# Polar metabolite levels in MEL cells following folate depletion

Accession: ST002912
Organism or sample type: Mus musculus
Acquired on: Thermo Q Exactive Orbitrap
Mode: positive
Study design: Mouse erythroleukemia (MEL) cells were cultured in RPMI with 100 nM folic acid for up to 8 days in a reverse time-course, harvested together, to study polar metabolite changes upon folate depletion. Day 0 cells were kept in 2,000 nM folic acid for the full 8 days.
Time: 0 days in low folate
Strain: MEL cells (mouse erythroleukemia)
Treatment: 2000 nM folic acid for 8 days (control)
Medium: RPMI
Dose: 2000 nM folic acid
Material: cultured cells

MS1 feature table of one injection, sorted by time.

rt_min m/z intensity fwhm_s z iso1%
2.12 260.131 1.6e5 6 - -
2.12 664.460 1.5e5 7 - -
2.12 212.212 1.5e5 6 - -
2.12 269.222 1.4e5 6 - -
2.12 484.303 9.6e4 7 - -
2.12 300.180 9.3e4 4 - -
2.12 467.348 9.2e4 12 - -
2.13 526.258 3.0e5 6 - -
2.15 164.074 7.4e5 7 - -
2.15 245.186 6.1e5 7 - -
2.15 275.232 5.2e5 6 - -
2.15 212.164 4.5e5 10 - -
2.15 286.274 3.5e5 20 - -
2.15 266.222 3.2e5 10 - -
2.15 372.259 2.5e5 7 - -
2.15 254.247 2.2e5 17 - -
2.15 258.133 2.1e5 8 - -
2.15 327.201 1.9e5 7 - -
2.15 273.261 1.8e5 13 - -
2.15 358.233 1.7e5 21 - -
2.15 197.117 1.6e5 9 - -
2.15 432.387 1.6e5 255 - -
2.15 252.144 1.5e5 4 - -
2.15 317.288 1.5e5 12 - -
2.15 96.081 1.4e5 6 - -
2.15 321.147 1.2e5 7 - -
2.15 838.556 1.2e5 13 - -
2.15 144.138 1.1e5 6 - -
2.15 254.175 1.0e5 4 - -
2.15 314.181 9.6e4 4 - -
2.15 528.274 9.3e4 7 - -
2.15 314.268 8.9e4 12 - -
2.15 315.264 2.5e5 8 - -
2.15 453.343 1.7e5 7 - -
2.17 219.113 6.2e5 10 - -
2.17 328.232 6.0e5 6 - -
2.17 230.175 4.7e5 6 - -
2.17 478.301 3.7e5 5 1 21
2.17 214.180 3.3e5 268 - -
2.17 500.306 2.6e5 14 1 18
2.17 280.175 2.4e5 5 - -
2.17 648.395 2.1e5 6 - -
2.17 158.118 2.1e5 32 - -
2.17 302.268 1.8e5 9 - -
2.17 229.199 1.6e5 9 - -
2.17 534.312 1.6e5 7 - -
2.17 725.530 1.5e5 20 - -
2.17 326.378 1.4e5 32 - -
2.17 412.245 1.3e5 6 - -
2.17 342.238 1.1e5 4 - -
2.17 450.269 1.0e5 9 - -
2.17 527.262 1.0e5 7 - -
2.17 437.242 9.7e4 4 - -
2.17 268.211 9.2e4 3 - -
2.17 494.267 8.2e4 10 - -
2.18 490.286 2.5e5 6 - -
2.18 281.095 1.2e5 6 - -
2.20 278.196 7.2e5 4 - -
2.20 316.284 7.1e5 14 - -
2.20 472.275 6.4e5 5 1 18
2.20 275.142 6.0e5 3 1 16
2.20 302.305 4.5e5 36 - -
2.20 142.123 4.4e5 9 - -
2.20 172.133 4.3e5 298 - -
2.20 260.185 3.9e5 9 - -
2.20 246.170 3.6e5 7 - -
2.20 362.254 3.3e5 4 - -
2.20 324.201 2.4e5 3 - -
2.20 464.285 2.3e5 3 - -
2.20 274.165 2.3e5 6 - -
2.20 209.138 2.1e5 10 - -
2.20 229.154 2.0e5 16 - -
2.20 265.164 1.8e5 4 - -
2.20 230.139 1.8e5 229 - -
2.20 378.239 1.8e5 6 - -
2.20 304.211 1.7e5 4 - -
2.20 156.138 1.7e5 9 - -
2.20 288.180 1.7e5 9 - -
2.20 344.207 1.7e5 10 - -
2.20 334.222 1.6e5 4 - -
2.20 303.227 1.6e5 4 - -
2.20 276.180 1.5e5 10 - -
2.20 440.204 1.5e5 7 - -
2.20 302.136 1.4e5 4 - -
2.20 836.541 1.3e5 9 - -
2.20 722.509 1.3e5 17 - -
2.20 313.175 1.2e5 14 - -
2.20 290.160 1.2e5 4 - -
2.20 419.228 1.2e5 4 - -
2.20 330.191 1.2e5 4 - -
2.20 328.223 1.1e5 13 - -
2.20 352.233 1.0e5 6 - -
2.20 374.170 9.8e4 4 - -
2.20 382.271 9.7e4 4 - -
2.20 514.258 9.6e4 4 - -
2.20 490.258 9.6e4 4 - -
2.20 298.185 9.4e4 6 - -
2.20 371.181 9.3e4 9 - -
2.20 342.212 9.0e4 3 - -
2.20 265.097 8.9e4 10 - -
2.20 477.230 8.9e4 4 - -
2.20 405.270 8.4e4 4 - -
2.20 287.232 5.0e5 5 - -
2.20 402.233 4.5e5 4 - -
2.20 446.259 3.7e5 4 - -
2.20 261.217 3.0e5 4 - -
2.20 290.196 1.5e5 17 - -
2.20 488.242 1.4e5 4 - -
2.20 316.187 1.2e5 4 - -
2.20 348.238 1.2e5 6 - -
2.22 231.170 3.4e5 7 - -
2.22 442.220 2.8e5 4 - -
2.22 361.244 2.3e5 3 - -
2.22 202.086 2.1e5 9 - -
2.22 163.123 1.8e5 10 - -
2.22 167.107 1.5e5 7 - -
2.22 400.173 1.3e5 3 - -
2.22 837.616 1.3e5 16 - -
2.22 577.518 1.3e5 10 - -
2.22 262.201 1.2e5 7 - -
2.22 263.139 1.1e5 3 - -
2.22 296.170 1.0e5 13 - -
2.22 83.066 1.0e5 12 - -
2.22 340.259 1.0e5 6 - -
2.22 372.186 9.7e4 4 - -
2.22 314.147 8.9e4 3 - -
2.22 308.206 8.4e4 9 - -
2.22 386.238 8.3e4 4 - -
2.22 425.275 7.8e4 4 - -
2.22 272.149 7.8e4 4 - -
2.23 358.208 1.7e5 4 - -
2.25 196.097 6.8e5 13 - -
2.25 360.362 5.7e5 50 - -
2.25 128.107 4.4e5 29 - -
2.25 752.518 1.8e5 4 - -
2.25 412.209 1.5e5 6 - -
2.25 736.575 1.5e5 17 - -
2.25 815.691 1.5e5 22 - -
2.25 204.123 1.4e5 31 - -
2.25 320.206 1.4e5 10 - -
2.25 767.575 1.3e5 9 - -
2.25 228.123 1.2e5 9 - -
2.25 791.539 1.1e5 10 - -
2.25 462.190 8.2e4 7 - -
2.25 315.143 6.5e4 4 - -
2.25 326.196 6.4e4 10 - -
2.27 194.085 3.4e5 136 - -
2.27 752.556 2.2e5 19 - -
2.27 369.351 1.6e5 19 1 15
2.27 700.526 1.5e5 6 - -
2.27 759.605 1.1e5 25 - -
2.27 257.152 1.0e5 6 - -
2.27 450.226 7.5e4 4 - -
2.27 290.207 7.1e4 4 - -
2.27 272.138 6.2e4 3 - -
2.27 265.154 6.0e4 7 - -
2.27 394.189 5.9e4 4 - -
2.27 388.393 5.8e4 4 - -
2.29 717.524 1.3e5 10 - -
2.29 279.137 8.2e4 4 - -
2.29 268.154 5.3e4 3 - -
2.32 112.076 1.1e5 9 - -
2.32 384.310 6.5e4 4 - -
2.32 354.227 5.5e4 4 - -
2.34 177.112 2.1e5 16 - -
2.34 648.628 2.0e5 35 - -
2.34 298.346 1.7e5 38 1 8
2.37 361.365 1.9e5 39 - -
2.37 82.956 1.6e5 25 - -
2.37 765.524 1.1e5 32 - -
2.37 257.153 9.7e4 13 - -
2.37 260.149 8.5e4 7 - -
2.37 127.087 6.4e4 9 - -
2.37 256.155 5.2e4 6 - -
2.39 691.545 1.0e5 7 - -
2.39 787.662 8.6e4 9 - -
2.39 318.191 6.3e4 4 - -
2.39 299.054 5.7e4 4 - -
2.39 272.138 5.4e4 4 - -
2.42 728.556 9.1e4 12 - -
2.42 186.196 8.9e4 13 - -
2.42 152.107 8.4e4 12 - -
2.42 373.242 7.0e4 4 - -
2.42 330.227 5.4e4 6 - -
2.44 227.175 2.6e5 26 - -
2.44 170.096 1.7e5 56 - -
2.44 246.206 1.1e5 20 - -
2.44 143.040 9.8e4 19 - -
2.44 155.107 9.3e4 7 - -
2.44 183.092 8.7e4 10 - -
2.44 279.076 6.6e4 10 - -
2.46 182.092 3.0e5 16 - -
2.46 286.117 2.5e5 64 - -
2.46 301.118 1.9e5 16 - -
2.46 169.086 1.0e5 25 - -
2.46 252.144 9.6e4 20 - -
2.46 228.232 9.3e4 9 - -
2.46 167.082 9.2e4 13 - -
2.46 334.295 9.1e4 25 - -
2.46 675.542 8.8e4 10 - -
2.46 334.338 7.7e4 32 - -
2.46 739.509 7.1e4 12 - -
2.46 533.386 7.0e4 35 - -
2.46 204.087 6.8e4 13 - -
2.46 372.274 5.8e4 7 - -
2.49 160.076 3.1e5 12 - -
2.49 85.076 3.0e5 7 - -
2.49 204.069 2.7e5 31 - -
2.49 211.180 9.0e4 16 - -
2.49 767.575 7.8e4 9 - -
2.51 760.615 9.6e4 10 - -
2.51 254.160 9.3e4 18 - -
2.51 272.295 7.9e4 31 - -
2.54 226.084 7.8e5 12 - -
2.54 333.334 7.1e5 47 - -
2.54 181.026 6.5e5 12 - -
2.54 198.053 4.1e5 12 - -
2.54 172.097 3.1e5 15 - -
2.54 312.326 1.7e5 42 - -
2.54 193.002 1.5e5 91 - -
2.54 254.115 1.1e5 9 - -
2.54 166.097 7.8e4 16 - -
2.54 318.300 7.9e4 34 - -
2.56 346.310 1.3e5 34 - -
2.56 199.087 8.0e4 7 - -
2.56 837.616 7.0e4 6 - -
2.56 165.113 6.7e4 9 - -
2.56 158.137 6.3e4 10 - -
2.56 144.102 5.7e4 9 - -
2.56 257.222 5.6e4 3 - -
2.59 138.091 1.2e5 15 - -
2.59 207.124 8.5e4 13 - -
2.59 157.170 7.2e4 7 - -
2.59 125.082 7.1e4 13 - -
2.59 689.557 6.4e4 6 - -
2.61 112.095 9.2e4 29 - -
2.61 288.112 8.3e4 25 - -
2.61 339.180 7.8e4 10 - -
2.61 311.185 6.9e4 4 - -
2.61 256.227 5.7e4 18 - -
2.61 550.629 5.5e4 9 - -
2.63 186.058 3.8e5 31 - -
2.63 169.076 2.5e5 15 - -
2.63 270.315 1.4e5 26 - -
2.63 173.128 1.1e5 34 - -
2.63 186.112 8.7e4 20 - -
2.63 139.050 8.6e4 10 - -
2.63 284.331 7.9e4 22 - -
2.63 816.641 7.7e4 7 - -
2.63 799.668 7.4e4 15 - -
2.63 358.222 7.0e4 7 - -
2.66 334.310 1.3e5 35 - -
2.66 336.326 1.1e5 159 - -
2.66 620.436 1.0e5 13 - -
2.68 89.060 1.8e5 18 - -
2.68 133.086 1.5e5 12 - -
2.68 159.082 7.0e4 6 - -
2.68 743.541 6.8e4 6 - -
2.68 472.436 6.6e4 6 - -
2.68 717.525 6.1e4 7 - -
2.68 281.179 5.8e4 3 - -
2.68 292.175 5.4e4 12 - -
2.71 251.123 2.4e5 19 - -
2.71 178.986 1.2e5 101 - -
2.71 145.097 9.2e4 9 - -
2.71 173.078 8.2e4 10 - -
2.71 158.137 7.6e4 18 - -
2.71 386.239 7.1e4 4 - -
2.71 183.169 6.8e4 7 - -
2.71 274.132 6.4e4 4 - -
2.71 314.342 6.0e4 25 - -
2.73 162.058 4.3e5 25 - -
2.73 206.139 4.1e5 16 - -
2.73 170.045 1.1e5 19 - -
2.73 112.076 9.4e4 41 - -
2.73 240.143 8.0e4 6 - -
2.73 156.102 7.6e4 20 - -
2.73 155.107 7.2e4 6 - -
2.73 284.294 6.9e4 35 - -
2.76 304.299 4.9e5 51 - -
2.76 131.090 2.5e5 18 - -
2.76 100.076 2.0e5 39 - -
2.76 70.065 1.4e5 28 - -
2.76 176.139 1.3e5 15 - -
2.76 797.623 9.3e4 15 - -
2.76 214.253 9.1e4 35 - -
2.76 717.561 9.0e4 13 - -
2.76 258.170 7.6e4 25 - -
2.76 91.743 6.8e4 7 - -
2.76 306.191 5.5e4 4 - -
2.76 354.227 5.3e4 4 - -
2.76 143.082 5.3e4 12 - -
2.78 131.081 4.2e5 15 - -
2.78 74.060 2.0e5 16 - -
2.78 368.425 7.3e4 25 - -
2.78 309.087 7.1e4 22 - -
2.78 187.108 5.8e4 16 - -
2.78 265.118 5.5e4 10 - -
2.81 348.326 1.1e5 42 - -
2.81 120.056 9.9e4 9 - -
2.81 726.540 7.7e4 7 - -
2.81 736.575 6.0e4 6 - -
2.81 84.396 5.3e4 9 - -
2.83 296.099 5.3e5 16 1 14
2.83 300.092 1.2e5 16 - -
2.83 188.056 1.2e5 31 - -
2.83 217.155 8.8e4 40 - -
2.83 676.490 8.8e4 10 - -
2.83 116.071 8.0e4 16 - -
2.83 184.133 7.8e4 20 - -
2.83 199.049 6.7e4 10 - -
2.83 275.233 6.2e4 10 - -
2.85 244.154 1.1e5 28 - -
2.85 253.191 5.6e4 4 - -
2.88 203.183 2.1e5 22 - -
2.88 305.243 7.8e4 21 - -
2.88 308.185 5.7e4 10 - -
2.88 400.243 5.6e4 16 - -
2.88 360.238 5.5e4 7 - -
2.88 283.175 5.3e4 4 - -
2.90 305.303 1.2e5 38 - -
2.90 166.097 1.1e5 31 - -
2.90 131.162 1.0e5 151 - -
2.90 235.117 9.8e4 16 - -
2.90 173.128 8.6e4 108 - -
2.90 320.163 7.9e4 23 - -
2.90 208.154 7.5e4 6 - -
2.93 280.175 4.3e5 41 1 12
2.93 314.180 1.4e5 22 - -
2.93 157.097 8.5e4 26 - -
2.95 244.263 1.8e5 34 - -
2.95 217.107 1.4e5 41 - -
2.95 228.123 8.8e4 223 - -
2.95 198.112 8.6e4 82 - -
2.95 342.212 7.6e4 16 - -
2.95 125.082 7.2e4 21 - -
2.95 127.087 6.6e4 15 - -
2.95 429.279 6.2e4 9 - -
2.95 292.284 5.4e4 4 - -
2.98 183.149 1.4e5 53 - -
2.98 154.097 1.1e5 19 - -
2.98 155.081 7.6e4 6 - -
2.98 129.102 7.4e4 114 - -
2.98 769.555 6.7e4 10 - -
2.98 815.692 6.4e4 6 - -
2.98 286.165 6.0e4 4 - -
2.98 316.143 5.4e4 7 - -
2.98 414.225 5.2e4 4 - -
3.00 664.460 1.4e5 249 - -
3.00 288.180 6.4e4 9 - -
3.00 189.049 6.0e4 6 - -
3.00 186.113 5.5e4 7 - -
3.00 180.102 5.4e4 7 - -
3.00 731.605 5.2e4 7 - -
3.03 152.071 3.2e5 32 - -
3.03 286.310 1.6e5 47 - -
3.03 192.069 1.5e5 22 - -
3.03 174.055 1.2e5 16 - -
3.03 191.061 1.0e5 15 - -
3.03 247.166 8.0e4 34 - -
3.03 172.097 7.2e4 44 - -
3.03 184.133 6.5e4 35 - -
3.03 182.081 6.1e4 9 - -
3.03 462.190 5.6e4 16 - -
3.05 129.075 3.2e5 10 - -
3.05 124.052 2.2e5 12 - -
3.05 275.106 1.6e5 30 - -
3.05 176.038 1.2e5 40 - -
3.05 254.211 6.5e4 4 - -
3.05 259.982 5.7e4 4 - -
3.07 166.086 2.2e5 29 - -
3.07 83.060 1.7e5 19 - -
3.07 241.059 1.3e5 213 - -
3.07 223.117 1.0e5 16 - -
3.07 257.152 7.4e4 9 - -
3.07 199.054 7.0e4 16 - -
3.07 140.082 6.2e4 7 - -
3.07 91.743 5.5e4 7 - -
3.10 178.123 3.7e5 94 - -
3.10 90.055 1.1e5 16 - -
3.10 143.040 8.5e4 48 - -
3.10 305.171 7.9e4 17 - -
3.10 155.107 6.9e4 22 - -
3.10 275.233 6.6e4 4 - -
3.12 167.093 3.9e5 13 - -
3.12 218.139 1.2e5 22 - -
3.12 550.629 6.9e4 16 - -
3.12 110.071 6.7e4 13 - -
3.12 648.462 6.6e4 12 - -
3.12 570.457 6.5e4 44 - -
3.12 269.179 6.4e4 9 - -
3.12 252.109 6.1e4 17 - -
3.12 234.189 6.1e4 10 - -
3.12 450.227 5.6e4 13 - -
3.15 97.040 8.6e4 7 - -
3.15 693.561 6.5e4 6 - -
3.15 153.091 5.4e4 19 - -
3.15 159.169 5.2e4 7 - -
3.17 268.175 5.2e5 14 - -
3.17 188.128 2.4e5 32 - -
